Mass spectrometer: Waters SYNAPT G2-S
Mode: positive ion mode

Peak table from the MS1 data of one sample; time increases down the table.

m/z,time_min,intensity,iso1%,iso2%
548.7277,21.04,1.7e2,-,-
507.7537,21.12,4.2e2,-,-
477.7746,21.12,4.0e2,-,-
327.8423,21.12,2.4e2,-,-
405.8509,21.12,2.4e2,-,-
311.8376,21.18,5.7e2,-,-
302.0782,21.18,5.4e2,-,-
281.8640,21.18,3.6e2,-,-
332.8459,21.18,3.6e2,-,-
359.8330,21.18,3.5e2,-,-
302.8864,21.18,3.0e2,-,-
463.7728,21.18,2.0e2,-,-
379.8232,21.23,7.5e2,-,-
218.8660,21.23,5.4e2,-,-
331.8438,21.23,5.1e2,-,-
309.9369,21.23,4.7e2,-,-
379.7882,21.23,4.0e2,-,-
439.7858,21.23,3.9e2,-,-
286.8819,21.23,3.8e2,-,-
319.8491,21.23,3.7e2,-,-
461.7730,21.23,3.4e2,-,-
390.8222,21.23,2.7e2,-,-
266.9139,21.23,2.5e2,-,-
281.0986,21.23,2.1e2,-,-
360.8840,21.31,7.6e2,-,-
282.9038,21.31,7.0e2,-,-
453.7871,21.31,4.4e2,-,-
376.8553,21.31,4.2e2,-,-
364.8610,21.31,3.1e2,-,-
302.8514,21.31,2.3e2,-,-
412.7931,21.37,5.1e2,-,-
241.8829,21.37,4.2e2,-,-
239.8748,21.37,3.9e2,-,-
395.8001,21.37,2.9e2,-,-
252.8732,21.37,2.7e2,-,-
401.7697,21.37,2.6e2,-,-
486.7671,21.37,1.8e2,-,-
538.2773,21.45,6.9e2,-,-
370.8366,21.45,5.9e2,-,-
369.8270,21.45,5.8e2,-,-
345.8563,21.45,4.0e2,-,-
434.7811,21.45,4.0e2,-,-
387.8443,21.45,4.0e2,-,-
462.7683,21.45,4.0e2,-,-
365.8297,21.45,3.9e2,-,-
257.1466,21.45,3.8e2,-,-
408.7883,21.45,3.8e2,-,-
321.8790,21.45,3.0e2,-,-
241.8887,21.51,4.1e2,-,-
471.7887,21.51,4.1e2,-,-
295.8326,21.51,4.1e2,-,-
418.7795,21.51,3.7e2,-,-
492.7807,21.51,3.7e2,-,-
357.8358,21.51,3.3e2,-,-
251.8712,21.51,3.2e2,-,-
439.7968,21.51,3.1e2,-,-
291.8597,21.51,3.0e2,-,-
429.8023,21.51,1.9e2,-,-
374.8159,21.51,1.9e2,-,-
353.8318,21.58,4.1e2,-,-
441.7891,21.58,3.9e2,-,-
319.8434,21.58,3.4e2,-,-
592.2056,21.58,2.6e2,-,-
559.7553,21.58,1.9e2,-,-
362.8642,21.58,1.7e2,-,-
321.8125,21.58,1.6e2,-,-
379.8195,21.64,6.5e2,41,-
336.8624,21.64,5.4e2,-,-
269.9066,21.64,4.6e2,-,-
364.8226,21.64,4.2e2,-,-
477.7826,21.64,3.6e2,-,-
264.8647,21.64,3.5e2,-,-
375.8450,21.64,3.2e2,-,-
454.7874,21.64,2.8e2,-,-
362.8128,21.64,2.8e2,-,-
268.8791,21.64,2.8e2,-,-
507.7459,21.64,2.6e2,-,-
479.7465,21.64,2.1e2,-,-
357.8456,21.70,6.8e2,-,-
236.9398,21.70,4.7e2,-,-
309.8480,21.70,4.4e2,-,-
341.8323,21.70,4.1e2,-,-
348.8830,21.70,3.9e2,-,-
419.7873,21.70,3.6e2,-,-
365.8225,21.70,3.4e2,-,-
400.8025,21.70,3.2e2,-,-
251.9008,21.70,3.2e2,-,-
435.7835,21.70,3.0e2,-,-
395.7904,21.70,3.0e2,-,-
156.8899,21.70,2.9e2,-,-
270.9099,21.78,5.0e2,-,-
289.8595,21.78,4.9e2,-,-
314.8450,21.78,4.5e2,-,-
405.8459,21.78,3.4e2,-,-
403.8059,21.78,3.3e2,-,-
475.7839,21.78,3.0e2,-,-
332.8506,21.78,2.9e2,-,-
355.8023,21.78,2.9e2,-,-
308.8646,21.83,1.0e3,-,-
337.8630,21.83,5.4e2,-,-
